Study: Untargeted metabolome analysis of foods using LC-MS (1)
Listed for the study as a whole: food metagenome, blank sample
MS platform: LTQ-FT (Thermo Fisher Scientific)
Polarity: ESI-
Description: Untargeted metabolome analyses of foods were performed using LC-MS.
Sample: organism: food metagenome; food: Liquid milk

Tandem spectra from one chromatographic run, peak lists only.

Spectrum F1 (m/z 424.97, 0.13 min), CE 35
mz[168.851]=100

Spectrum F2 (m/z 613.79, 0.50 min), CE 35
mz[518.178]=100

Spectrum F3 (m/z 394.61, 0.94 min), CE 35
mz[239.922]=100

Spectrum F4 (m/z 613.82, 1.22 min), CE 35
mz[270.492]=100

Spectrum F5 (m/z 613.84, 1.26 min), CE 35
mz[609.059]=100

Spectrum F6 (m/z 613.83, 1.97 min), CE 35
mz[495.696]=100

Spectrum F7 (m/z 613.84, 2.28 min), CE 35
mz[418.261]=100

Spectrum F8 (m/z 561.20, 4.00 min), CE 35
mz[483.231]=100

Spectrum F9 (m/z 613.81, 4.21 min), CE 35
mz[466.445]=100

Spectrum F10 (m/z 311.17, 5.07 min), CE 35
mz[292.956]=100|mz[266.833]=83|mz[264.825]=12|mz[171.028]=8|mz[281.114]=7|mz[306.926]=7|mz[247.129]=6|mz[267.891]=6|mz[293.961]=6|mz[254.988]=6|mz[291.144]=5|mz[250.133]=5|mz[184.846]=5|mz[238.933]=4|mz[212.974]=4|mz[225.745]=3|mz[175.125]=3|mz[223.069]=3|mz[144.840]=2

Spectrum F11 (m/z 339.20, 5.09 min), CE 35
mz[294.797]=100|mz[320.885]=23|mz[190.946]=19|mz[295.824]=12|mz[292.868]=8|mz[311.013]=7|mz[192.964]=6|mz[248.878]=5|mz[309.150]=5|mz[146.874]=3|mz[321.792]=3|mz[240.957]=3|mz[250.773]=2|mz[254.098]=2

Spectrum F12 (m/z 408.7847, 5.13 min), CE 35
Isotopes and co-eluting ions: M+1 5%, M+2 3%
mz[364.769]=100|mz[334.868]=7

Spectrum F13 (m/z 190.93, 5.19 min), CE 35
mz[146.871]=100

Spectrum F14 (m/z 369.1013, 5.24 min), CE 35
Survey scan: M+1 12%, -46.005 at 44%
mz[323.166]=100

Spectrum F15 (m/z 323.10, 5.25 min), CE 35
mz[276.997]=100|mz[305.113]=83|mz[160.944]=69|mz[278.944]=55|mz[233.122]=51|mz[112.988]=48|mz[124.950]=33|mz[293.269]=32|mz[142.889]=20|mz[280.061]=19|mz[119.042]=19|mz[203.161]=16|mz[277.905]=14|mz[305.883]=11|mz[220.957]=11|mz[167.040]=11|mz[309.196]=10|mz[247.236]=9|mz[145.185]=6|mz[96.861]=6|mz[158.884]=6|mz[208.978]=6

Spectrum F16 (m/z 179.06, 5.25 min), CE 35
mz[161.018]=100|mz[134.936]=70|mz[149.026]=62|mz[143.052]=61|mz[151.126]=38|mz[118.935]=27|mz[137.024]=27|mz[130.900]=14|mz[123.060]=10|mz[134.114]=8|mz[101.039]=6|mz[125.028]=5|mz[108.888]=5|mz[59.061]=4|mz[161.921]=3|mz[86.871]=3|mz[121.020]=3

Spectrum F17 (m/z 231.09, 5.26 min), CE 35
mz[117.024]=100|mz[203.162]=35|mz[213.081]=35|mz[185.027]=24|mz[186.976]=15|mz[130.904]=15|mz[112.914]=11|mz[100.854]=9|mz[171.060]=7|mz[139.138]=6|mz[200.917]=5|mz[98.991]=5|mz[216.211]=5|mz[96.987]=5|mz[132.998]=4|mz[153.136]=4|mz[114.918]=4|mz[172.932]=3|mz[183.081]=3|mz[128.967]=3|mz[102.905]=2|mz[68.930]=2

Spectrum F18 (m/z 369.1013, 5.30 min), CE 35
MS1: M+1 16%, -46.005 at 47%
mz[323.213]=100|mz[350.848]=3|mz[325.995]=2

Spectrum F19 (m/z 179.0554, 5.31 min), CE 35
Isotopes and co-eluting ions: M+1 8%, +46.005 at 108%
mz[88.877]=100|mz[134.885]=93|mz[160.978]=64|mz[118.944]=54|mz[112.922]=46|mz[142.947]=41|mz[150.997]=36|mz[148.916]=32|mz[136.954]=18|mz[86.960]=16|mz[106.939]=12|mz[147.046]=9|mz[57.022]=4|mz[132.833]=4|mz[123.064]=4|mz[121.135]=3

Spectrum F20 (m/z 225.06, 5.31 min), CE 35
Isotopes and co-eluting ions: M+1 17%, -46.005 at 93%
mz[178.963]=100|mz[207.093]=20|mz[180.999]=6|mz[195.012]=3

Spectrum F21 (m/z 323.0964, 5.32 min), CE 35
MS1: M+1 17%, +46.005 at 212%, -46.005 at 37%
mz[305.168]=100|mz[277.021]=97|mz[161.044]=88|mz[233.099]=41|mz[179.011]=29|mz[142.996]=19|mz[278.924]=15|mz[235.246]=15|mz[262.925]=13|mz[221.180]=12|mz[99.085]=12|mz[267.147]=11|mz[265.236]=10|mz[96.924]=9|mz[229.093]=8|mz[94.965]=8|mz[223.104]=7|mz[275.314]=7|mz[211.156]=7|mz[215.105]=7|mz[203.054]=6|mz[250.971]=6

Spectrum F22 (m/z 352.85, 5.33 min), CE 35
mz[262.914]=100|mz[322.771]=9|mz[335.173]=5|mz[218.955]=4|mz[307.033]=3|mz[308.940]=3

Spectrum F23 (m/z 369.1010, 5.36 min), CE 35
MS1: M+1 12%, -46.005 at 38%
mz[323.155]=100|mz[350.980]=4

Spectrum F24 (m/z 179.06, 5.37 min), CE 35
mz[88.961]=100|mz[134.888]=89|mz[161.040]=76|mz[142.950]=63|mz[86.948]=21|mz[108.975]=15|mz[150.970]=13|mz[105.900]=13|mz[101.057]=9|mz[133.034]=9|mz[130.852]=8|mz[112.865]=7|mz[164.140]=4|mz[136.858]=3

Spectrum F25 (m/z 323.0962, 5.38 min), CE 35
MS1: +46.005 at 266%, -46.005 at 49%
mz[305.101]=100|mz[277.015]=64|mz[161.135]=56|mz[263.239]=30|mz[279.187]=30|mz[249.015]=21|mz[173.141]=19|mz[221.199]=18|mz[275.140]=16|mz[281.208]=14|mz[237.004]=14|mz[113.030]=12|mz[178.989]=11|mz[235.035]=11|mz[203.169]=11|mz[279.825]=10|mz[211.012]=10|mz[232.982]=8|mz[259.205]=6|mz[143.106]=6|mz[252.040]=5|mz[292.946]=4

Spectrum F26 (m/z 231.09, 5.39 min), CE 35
mz[116.996]=100|mz[185.086]=28|mz[186.965]=25|mz[213.118]=23|mz[203.060]=22|mz[113.027]=10|mz[98.944]=8|mz[114.924]=7|mz[100.998]=7|mz[153.081]=7|mz[170.988]=5|mz[118.974]=5|mz[70.953]=5|mz[126.978]=5|mz[133.151]=4|mz[167.209]=4|mz[157.142]=3|mz[201.059]=3|mz[211.029]=3|mz[144.914]=3|mz[201.881]=3|mz[131.116]=3

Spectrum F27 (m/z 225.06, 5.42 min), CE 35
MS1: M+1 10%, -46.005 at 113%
mz[179.022]=100|mz[206.971]=18|mz[181.127]=11|mz[163.194]=5|mz[220.855]=3|mz[197.008]=2|mz[208.122]=2

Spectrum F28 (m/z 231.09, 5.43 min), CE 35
mz[116.955]=100|mz[186.938]=31|mz[184.962]=27|mz[212.915]=23|mz[203.000]=22|mz[98.958]=17|mz[112.892]=16|mz[171.110]=15|mz[133.060]=13|mz[101.018]=8|mz[145.129]=6|mz[130.998]=6|mz[210.816]=5|mz[158.955]=5|mz[127.036]=4|mz[128.857]=4|mz[109.146]=3|mz[125.072]=2|mz[138.998]=2|mz[186.055]=2

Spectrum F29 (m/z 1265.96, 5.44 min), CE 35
mz[1105.778]=100|mz[1106.389]=7|mz[1245.792]=6

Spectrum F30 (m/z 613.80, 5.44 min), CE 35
mz[583.082]=100|mz[570.487]=77|mz[567.628]=53|mz[556.094]=46|mz[523.631]=35|mz[542.076]=27|mz[591.463]=16|mz[590.607]=14|mz[526.635]=12|mz[566.518]=11|mz[470.011]=10|mz[525.856]=9

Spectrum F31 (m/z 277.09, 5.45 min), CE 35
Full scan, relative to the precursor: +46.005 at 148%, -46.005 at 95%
mz[231.105]=100|mz[232.943]=33|mz[259.001]=32|mz[184.880]=8|mz[112.994]=8|mz[247.030]=7|mz[114.957]=7|mz[204.885]=6|mz[142.867]=6|mz[212.885]=6|mz[156.824]=6|mz[187.184]=5|mz[97.026]=5|mz[178.953]=5|mz[159.029]=4|mz[259.914]=4|mz[234.052]=4|mz[118.925]=3|mz[217.012]=3|mz[201.241]=3|mz[206.020]=3|mz[161.034]=2

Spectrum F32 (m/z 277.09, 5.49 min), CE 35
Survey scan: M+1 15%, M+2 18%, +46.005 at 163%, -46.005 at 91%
mz[231.023]=100|mz[247.005]=31|mz[232.915]=28|mz[217.142]=15|mz[235.093]=13|mz[168.985]=12|mz[161.015]=10|mz[97.087]=10|mz[188.987]=9|mz[187.042]=8|mz[175.076]=8|mz[241.287]=8|mz[259.303]=7|mz[199.091]=6|mz[184.872]=6|mz[99.058]=5|mz[155.024]=5|mz[219.128]=5|mz[249.230]=4|mz[82.937]=4|mz[179.227]=4|mz[101.018]=4

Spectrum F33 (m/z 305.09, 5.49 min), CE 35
mz[259.074]=100|mz[260.884]=67|mz[286.898]=26|mz[269.159]=13|mz[273.010]=10|mz[205.099]=10|mz[245.215]=9|mz[214.909]=8|mz[206.115]=8|mz[208.967]=7|mz[162.862]=7|mz[230.953]=7|mz[193.069]=6|mz[113.136]=6|mz[275.117]=6|mz[118.838]=5|mz[96.918]=5|mz[233.191]=5|mz[126.872]=3|mz[175.003]=3|mz[285.988]=3|mz[239.294]=3

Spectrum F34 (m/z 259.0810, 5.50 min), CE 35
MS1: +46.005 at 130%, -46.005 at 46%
mz[240.988]=100|mz[181.009]=38|mz[213.180]=37|mz[214.943]=31|mz[230.981]=28|mz[190.952]=27|mz[130.990]=23|mz[168.875]=23|mz[142.975]=22|mz[151.007]=22|mz[229.247]=20|mz[126.972]=18|mz[113.060]=15|mz[179.022]=14|mz[198.978]=9|mz[118.933]=8|mz[204.905]=8|mz[170.944]=7|mz[175.125]=7|mz[200.964]=7|mz[223.107]=6|mz[140.981]=6

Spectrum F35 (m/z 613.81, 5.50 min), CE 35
mz[308.071]=100|mz[561.444]=55|mz[537.870]=34|mz[595.194]=34|mz[568.244]=31|mz[571.841]=24|mz[590.296]=22|mz[567.535]=18|mz[493.847]=12

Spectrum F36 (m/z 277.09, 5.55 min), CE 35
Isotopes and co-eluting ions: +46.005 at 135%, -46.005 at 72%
mz[231.080]=100|mz[233.071]=20|mz[259.122]=16|mz[249.161]=14|mz[216.977]=12|mz[187.023]=12|mz[169.003]=11|mz[204.979]=9|mz[112.950]=9|mz[114.955]=8|mz[233.945]=8|mz[130.978]=6|mz[122.960]=5|mz[100.971]=5|mz[246.977]=5|mz[140.961]=4|mz[189.036]=4|mz[230.142]=4|mz[229.195]=4|mz[185.159]=3|mz[145.154]=2|mz[127.047]=2

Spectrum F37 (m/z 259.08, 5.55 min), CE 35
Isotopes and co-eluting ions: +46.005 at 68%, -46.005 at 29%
mz[241.093]=100|mz[112.909]=85|mz[214.993]=83|mz[151.031]=62|mz[213.163]=55|mz[199.168]=49|mz[197.053]=35|mz[186.845]=16|mz[223.072]=15|mz[216.053]=14|mz[122.925]=14|mz[204.950]=13|mz[238.741]=12|mz[181.100]=12|mz[228.901]=12|mz[169.012]=11|mz[217.192]=11|mz[229.897]=11|mz[210.950]=10|mz[177.162]=10|mz[115.055]=9|mz[144.999]=8

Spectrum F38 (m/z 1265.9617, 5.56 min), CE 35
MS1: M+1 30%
mz[1106.106]=100|mz[1006.216]=8

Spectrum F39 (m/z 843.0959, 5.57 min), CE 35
mz[815.852]=100|mz[819.640]=45|mz[753.128]=44|mz[796.476]=27

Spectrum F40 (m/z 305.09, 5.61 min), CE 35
mz[259.032]=100|mz[286.903]=54|mz[260.887]=47|mz[233.135]=43|mz[245.196]=22|mz[269.105]=19|mz[143.033]=14|mz[217.009]=12|mz[262.888]=11|mz[288.031]=10|mz[230.929]=7|mz[178.857]=7|mz[175.080]=6|mz[261.910]=6|mz[144.009]=5|mz[274.741]=5|mz[112.919]=4|mz[229.189]=4|mz[225.801]=4|mz[178.056]=4|mz[275.991]=3|mz[257.134]=3

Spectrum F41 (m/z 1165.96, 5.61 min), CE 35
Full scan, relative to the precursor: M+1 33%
mz[1006.163]=100|mz[906.042]=10

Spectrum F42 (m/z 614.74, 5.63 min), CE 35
mz[555.474]=100|mz[584.319]=82|mz[552.503]=63|mz[546.660]=49|mz[458.112]=44|mz[569.647]=35|mz[540.699]=30|mz[568.913]=30|mz[605.384]=26|mz[571.387]=22|mz[436.830]=21|mz[539.107]=20|mz[596.130]=18|mz[464.791]=15

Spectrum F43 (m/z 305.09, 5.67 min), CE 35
mz[258.990]=100|mz[286.989]=54|mz[260.936]=52|mz[275.017]=14|mz[231.215]=14|mz[232.806]=12|mz[166.995]=12|mz[245.018]=11|mz[236.895]=9|mz[169.160]=8|mz[277.140]=6|mz[179.021]=6|mz[243.178]=5|mz[127.004]=5|mz[268.870]=4|mz[119.072]=3|mz[208.912]=3|mz[188.946]=3|mz[162.847]=3

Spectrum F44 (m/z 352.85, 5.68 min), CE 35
mz[262.799]=100|mz[308.789]=23|mz[264.894]=10|mz[219.002]=7|mz[325.065]=6|mz[307.078]=5|mz[267.078]=3

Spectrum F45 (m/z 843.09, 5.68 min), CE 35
mz[745.584]=100

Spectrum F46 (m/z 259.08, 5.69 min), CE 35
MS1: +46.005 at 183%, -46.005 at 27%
mz[241.020]=100|mz[151.104]=100|mz[215.089]=72|mz[213.096]=46|mz[199.005]=41|mz[181.163]=34|mz[161.157]=34|mz[223.213]=34|mz[197.046]=29|mz[99.024]=28|mz[145.102]=25|mz[142.957]=18|mz[168.872]=14|mz[175.018]=12|mz[187.137]=10|mz[156.915]=9|mz[173.042]=9|mz[218.771]=8|mz[204.963]=8|mz[102.981]=8|mz[191.133]=8|mz[111.101]=8

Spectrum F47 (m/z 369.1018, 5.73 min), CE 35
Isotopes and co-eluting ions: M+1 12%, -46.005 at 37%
mz[323.130]=100

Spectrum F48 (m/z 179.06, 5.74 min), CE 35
mz[142.983]=100|mz[134.852]=93|mz[161.074]=77|mz[118.997]=46|mz[113.042]=28|mz[148.932]=20|mz[86.954]=12|mz[71.010]=12|mz[164.179]=11|mz[125.106]=11|mz[121.022]=6|mz[137.152]=5|mz[108.988]=4|mz[98.997]=4

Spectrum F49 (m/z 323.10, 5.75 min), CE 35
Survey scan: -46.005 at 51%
mz[277.125]=100|mz[160.865]=30|mz[233.085]=26|mz[263.007]=23|mz[305.380]=20|mz[202.960]=16|mz[293.206]=15|mz[142.993]=13|mz[223.125]=13|mz[211.101]=9|mz[295.197]=7|mz[119.108]=7|mz[251.036]=6|mz[111.014]=6|mz[238.093]=6|mz[178.962]=6|mz[261.917]=6|mz[275.189]=6|mz[163.143]=5|mz[193.224]=5|mz[168.991]=5|mz[246.908]=4

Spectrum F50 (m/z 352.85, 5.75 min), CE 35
mz[262.802]=100|mz[307.064]=13|mz[264.854]=7|mz[309.003]=7|mz[306.339]=5|mz[190.895]=4|mz[257.050]=3|mz[334.720]=3|mz[219.056]=2

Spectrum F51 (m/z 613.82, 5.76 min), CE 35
mz[603.212]=100|mz[590.241]=81|mz[570.907]=64|mz[523.387]=41|mz[552.440]=40|mz[567.844]=34|mz[524.006]=26|mz[596.362]=22|mz[560.754]=17|mz[539.695]=7

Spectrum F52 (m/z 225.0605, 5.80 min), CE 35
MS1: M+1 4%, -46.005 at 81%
mz[178.972]=100|mz[207.085]=8|mz[165.147]=2|mz[161.000]=2

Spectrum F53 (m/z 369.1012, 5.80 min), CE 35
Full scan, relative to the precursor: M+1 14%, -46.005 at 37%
mz[323.188]=100

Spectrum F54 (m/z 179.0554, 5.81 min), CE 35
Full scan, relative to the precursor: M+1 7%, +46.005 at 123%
mz[134.869]=100|mz[143.043]=68|mz[161.102]=42|mz[118.899]=40|mz[151.166]=21|mz[130.907]=15|mz[112.956]=14|mz[148.968]=12|mz[122.970]=7|mz[86.940]=5|mz[163.986]=4|mz[98.045]=3

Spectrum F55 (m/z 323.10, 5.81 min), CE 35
mz[277.140]=100|mz[304.896]=44|mz[233.000]=32|mz[295.301]=32|mz[161.021]=32|mz[279.074]=28|mz[244.950]=17|mz[112.988]=13|mz[235.176]=13|mz[178.988]=12|mz[216.946]=11|mz[279.835]=11|mz[185.048]=9|mz[143.020]=7|mz[167.088]=7|mz[277.862]=6|mz[155.195]=6|mz[220.969]=6|mz[100.883]=6|mz[222.947]=5|mz[119.106]=5|mz[203.158]=5

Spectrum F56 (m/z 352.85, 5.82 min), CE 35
mz[262.901]=100|mz[264.925]=12|mz[308.920]=11|mz[307.014]=11|mz[191.093]=10|mz[219.000]=5|mz[235.094]=3|mz[289.153]=3|mz[280.832]=2|mz[295.140]=2|mz[334.883]=2|mz[277.183]=2|mz[146.873]=2|mz[317.362]=2

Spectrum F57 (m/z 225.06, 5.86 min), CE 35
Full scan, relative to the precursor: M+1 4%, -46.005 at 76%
mz[178.947]=100|mz[206.992]=7|mz[180.863]=3|mz[195.137]=2|mz[153.195]=2|mz[161.116]=2

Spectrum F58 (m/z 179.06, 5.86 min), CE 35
mz[135.022]=100|mz[142.929]=79|mz[160.892]=75|mz[88.863]=59|mz[112.992]=22|mz[132.835]=16|mz[151.050]=12|mz[149.008]=9|mz[101.074]=7|mz[120.963]=5|mz[58.892]=5|mz[147.085]=4|mz[124.932]=4|mz[92.972]=3|mz[152.065]=3|mz[133.927]=2|mz[123.005]=2

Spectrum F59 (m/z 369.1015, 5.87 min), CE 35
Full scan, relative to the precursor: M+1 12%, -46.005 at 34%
mz[323.195]=100

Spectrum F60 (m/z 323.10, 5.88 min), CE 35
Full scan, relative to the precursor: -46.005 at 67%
mz[277.160]=100|mz[305.156]=46|mz[161.032]=41|mz[142.901]=33|mz[233.140]=23|mz[203.002]=22|mz[303.125]=18|mz[101.033]=17|mz[221.086]=12|mz[211.073]=11|mz[296.242]=11|mz[251.299]=10|mz[149.030]=9|mz[292.906]=9|mz[231.197]=7|mz[295.166]=6|mz[115.069]=5|mz[278.050]=5|mz[243.066]=5|mz[206.154]=4|mz[177.073]=4|mz[247.950]=4

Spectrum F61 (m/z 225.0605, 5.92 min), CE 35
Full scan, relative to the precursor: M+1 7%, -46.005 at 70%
mz[178.984]=100|mz[180.967]=8|mz[207.006]=4

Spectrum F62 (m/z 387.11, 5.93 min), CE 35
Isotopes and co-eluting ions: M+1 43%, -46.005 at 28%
mz[340.991]=100|mz[369.035]=23|mz[342.738]=22|mz[318.863]=8|mz[160.886]=8|mz[343.372]=5|mz[242.755]=4|mz[183.064]=3|mz[298.983]=3|mz[214.784]=3|mz[322.971]=3

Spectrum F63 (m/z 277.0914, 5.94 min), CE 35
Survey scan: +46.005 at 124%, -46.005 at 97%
mz[231.036]=100|mz[258.828]=31|mz[233.099]=26|mz[217.210]=19|mz[247.058]=18|mz[112.995]=17|mz[160.958]=10|mz[187.032]=9|mz[205.086]=9|mz[122.925]=8|mz[215.067]=6|mz[145.066]=5|mz[117.082]=5|mz[174.810]=5|mz[158.944]=5|mz[131.122]=5|mz[85.050]=3|mz[114.981]=3|mz[241.068]=3|mz[249.032]=3|mz[201.161]=3|mz[185.219]=2
